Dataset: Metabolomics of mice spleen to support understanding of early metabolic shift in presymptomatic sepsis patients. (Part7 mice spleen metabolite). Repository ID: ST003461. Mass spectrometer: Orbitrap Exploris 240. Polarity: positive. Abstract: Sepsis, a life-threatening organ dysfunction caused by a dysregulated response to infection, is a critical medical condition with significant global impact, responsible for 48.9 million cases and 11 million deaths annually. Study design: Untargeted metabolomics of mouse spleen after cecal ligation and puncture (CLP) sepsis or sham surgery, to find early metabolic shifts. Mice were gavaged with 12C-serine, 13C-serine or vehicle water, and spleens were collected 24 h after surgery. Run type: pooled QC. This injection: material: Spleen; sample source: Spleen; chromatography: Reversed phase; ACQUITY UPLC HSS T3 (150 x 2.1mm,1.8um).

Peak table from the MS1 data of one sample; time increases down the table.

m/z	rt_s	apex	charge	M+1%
68.311	376	4.7e5	-	-
541.803	376	4.3e5	-	-
354.200	376	4.1e5	-	-
371.229	376	4.0e5	-	-
416.756	376	3.5e5	-	-
317.111	376	3.4e5	-	-
718.378	376	3.3e5	-	-
495.299	376	3.2e5	-	-
365.180	376	3.2e5	-	-
604.830	376	2.7e6	2	68
492.779	376	2.5e6	2	55
484.760	376	1.8e6	2	39
761.438	376	1.3e6	3	120
538.962	376	1.3e6	3	75
408.685	376	1.2e6	2	38
523.293	376	1.2e6	2	48
470.782	376	1.0e6	2	52
804.442	376	8.8e5	2	92
297.144	376	8.5e5	-	-
460.313	376	7.9e5	-	-
729.081	376	7.2e5	3	138
704.742	376	6.9e5	1	31
403.556	376	6.7e5	-	-
527.282	376	6.5e5	-	-
807.939	376	6.4e5	2	103
209.138	376	5.9e5	-	-
447.229	376	5.6e5	2	37
566.329	376	4.3e5	-	-
401.239	376	3.3e5	-	-
762.092	377	2.1e6	3	115
484.259	377	1.9e6	1	38
246.170	377	1.5e6	-	-
498.293	377	6.8e5	-	-
572.071	377	6.4e5	-	-
397.244	377	6.3e5	-	-
568.818	377	6.2e5	-	-
641.604	377	5.6e5	-	-
842.772	377	5.6e5	-	-
423.260	377	5.2e5	-	-
754.098	377	4.6e5	-	-
754.767	377	3.8e5	-	-
632.582	377	3.4e5	-	-
686.375	377	3.3e5	-	-
654.292	377	2.9e5	-	-
275.160	378	2.8e6	-	-
643.301	378	2.1e6	2	66
555.314	378	1.2e6	1	25
451.267	378	8.5e5	-	-
507.912	378	8.4e5	3	113
518.557	378	7.5e5	3	81
659.269	378	7.0e5	2	67
548.634	378	6.5e5	-	-
463.775	378	6.5e5	-	-
744.355	378	6.1e5	2	82
791.101	378	6.0e5	3	103
315.132	378	5.8e5	-	-
515.355	378	4.2e5	-	-
607.307	378	4.1e5	-	-
761.364	378	2.0e6	2	81
527.355	378	1.3e6	-	-
777.332	378	1.2e6	2	70
403.714	378	1.0e6	2	38
561.320	378	8.6e5	-	-
788.323	378	5.3e5	-	-
787.099	378	4.7e5	-	-
742.764	378	3.7e5	-	-
637.856	378	3.5e5	2	74
122.096	378	3.0e5	-	-
532.371	379	2.1e6	-	-
213.160	379	1.8e6	-	-
658.690	379	1.7e6	3	103
324.189	379	1.2e6	1	19
441.788	379	9.3e5	2	58
430.302	379	7.2e5	-	-
346.713	379	6.2e5	-	-
786.432	379	5.7e5	-	-
520.965	379	4.9e5	-	-
456.318	379	3.9e5	-	-
617.860	379	3.7e5	-	-
687.034	379	3.1e5	3	109
359.229	379	3.1e5	-	-
700.839	380	2.5e6	2	87
330.142	380	1.8e6	1	14
447.318	380	1.8e6	-	-
86.096	380	1.6e6	-	-
492.298	380	1.5e6	2	53
132.102	380	1.3e6	-	-
552.337	380	1.2e6	-	-
496.276	380	1.2e6	3	92
232.168	380	1.0e6	-	-
331.095	380	8.8e5	-	-
187.108	380	8.4e5	-	-
185.165	380	7.8e5	-	-
269.126	380	7.4e5	-	-
575.086	380	7.1e5	-	-
538.324	380	7.1e5	-	-
390.212	380	6.8e5	-	-
743.457	380	6.3e5	3	119
574.834	380	6.2e5	2	62
515.253	380	5.3e5	-	-
548.269	380	4.2e5	-	-
211.144	380	3.2e5	-	-
70.065	380	2.8e5	-	-
289.116	380	2.7e5	-	-
295.165	380	2.3e6	-	-
443.883	380	1.8e6	3	69
381.729	380	1.8e6	2	35
665.320	380	1.7e6	2	63
452.730	380	1.7e6	2	66
729.350	380	1.7e6	2	80
665.109	380	1.6e6	-	-
781.770	380	1.4e6	3	122
486.569	380	1.3e6	3	73
528.093	380	1.3e6	-	-
527.892	380	1.3e6	-	-
909.228	380	1.1e6	-	-
664.859	380	1.0e6	2	80
908.979	380	9.3e5	-	-
886.476	380	9.1e5	3	113
766.110	380	8.7e5	3	108
673.094	380	8.3e5	2	71
467.225	380	7.8e5	-	-
528.293	380	7.4e5	-	-
316.223	380	6.9e5	-	-
897.458	380	6.4e5	-	-
672.843	380	6.2e5	-	-
665.610	380	6.1e5	-	-
338.148	380	5.8e5	-	-
527.692	380	5.6e5	-	-
586.830	380	5.4e5	-	-
762.453	380	5.4e5	-	-
73.263	380	5.4e5	-	-
73.319	380	5.1e5	-	-
727.585	380	4.7e5	-	-
599.376	380	4.7e5	-	-
909.730	380	4.3e5	-	-
432.282	380	4.0e5	-	-
908.729	380	3.5e5	-	-
586.580	380	3.4e5	2	110
681.121	381	2.5e6	2	120
397.261	381	2.5e6	2	39
130.159	381	2.0e6	-	-
574.641	381	2.0e6	3	106
292.129	381	1.9e6	-	-
259.105	381	1.7e6	-	-
681.873	381	1.4e6	-	-
269.095	381	1.3e6	-	-
836.416	381	9.9e5	2	92
353.722	381	9.6e5	-	-
907.825	381	9.0e5	3	127
330.202	381	5.1e5	-	-
390.178	381	4.0e5	-	-
564.796	381	3.8e5	-	-
727.384	381	3.6e5	-	-
678.588	381	3.3e5	-	-
538.285	381	2.8e5	-	-
693.831	382	1.8e6	2	65
546.267	382	1.7e6	2	62
462.890	382	1.1e6	3	75
481.751	382	1.1e6	2	50
199.144	382	9.9e5	-	-
839.120	382	8.0e5	3	101
393.213	382	7.1e5	-	-
843.792	382	6.9e5	3	161
417.217	382	4.2e5	-	-
421.281	382	4.1e5	-	-
385.245	382	4.1e5	-	-
633.597	382	4.0e5	-	-
686.869	382	3.6e5	-	-
621.804	382	2.6e6	2	60
662.867	382	2.2e6	2	117
327.201	382	1.4e6	-	-
699.131	382	9.3e5	2	49
627.833	382	7.1e5	2	82
698.881	382	7.0e5	2	114
883.487	382	5.3e5	3	117
530.696	382	5.0e5	-	-
418.891	382	4.5e5	-	-
530.896	382	2.9e5	-	-
319.140	383	2.1e6	-	-
333.156	383	1.7e6	-	-
483.293	383	1.5e6	-	-
272.186	383	9.9e5	-	-
287.137	383	9.9e5	-	-
262.119	383	8.0e5	-	-
657.430	383	7.7e5	-	-
235.111	383	5.4e5	-	-
530.281	383	3.6e5	-	-
261.144	383	3.6e5	-	-
623.327	383	3.3e5	-	-
757.381	384	2.7e6	2	74
582.775	384	2.1e6	2	63
188.152	384	1.5e6	-	-
433.879	384	1.5e6	3	81
723.732	384	1.2e6	3	120
384.549	384	9.1e5	3	60
684.875	384	7.9e5	-	-
495.768	384	6.5e5	-	-
736.713	384	5.8e5	3	143
684.625	384	5.2e5	2	105
